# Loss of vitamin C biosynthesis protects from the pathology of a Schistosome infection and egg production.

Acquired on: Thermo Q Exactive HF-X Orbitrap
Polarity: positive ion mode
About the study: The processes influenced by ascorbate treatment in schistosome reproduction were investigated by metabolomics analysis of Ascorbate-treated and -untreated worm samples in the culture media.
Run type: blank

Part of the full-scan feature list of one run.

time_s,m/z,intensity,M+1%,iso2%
347,468.211,1.5e6,-,-
347,206.100,1.1e6,-,-
347,177.086,8.2e5,-,-
347,976.384,7.4e5,-,-
347,159.091,7.4e5,-,-
348,194.102,1.2e6,-,-
348,230.113,9.8e5,-,-
348,146.060,6.1e5,-,-
348,224.112,4.2e5,-,-
349,261.143,7.2e5,-,-
349,342.169,5.5e5,-,-
349,217.081,2.9e5,-,-
349,246.206,2.8e5,-,-
351,244.092,1.5e6,-,-
351,360.178,1.4e6,-,-
351,170.092,7.4e5,-,-
351,212.152,7.4e5,-,-
351,521.167,6.1e5,-,-
351,227.113,4.8e5,-,-
351,133.105,4.3e5,-,-
352,230.140,4.5e5,-,-
353,279.059,1.2e6,-,-
353,247.129,5.4e5,-,-
353,663.450,2.7e5,-,-
354,152.056,7.9e5,-,-
354,194.084,6.8e5,-,-
354,124.087,6.1e5,-,-
354,270.148,4.6e5,-,-
354,229.118,4.0e5,-,-
354,168.068,3.9e5,-,-
354,152.047,2.8e5,-,-
355,234.108,5.1e5,-,-
355,226.082,4.7e5,-,-
355,247.166,4.3e5,-,-
355,209.055,3.7e5,-,-
355,195.087,2.3e5,-,-
355,158.117,1.9e5,-,-
355,178.071,1.4e5,-,-
356,243.108,8.6e5,-,-
356,356.164,8.1e5,-,-
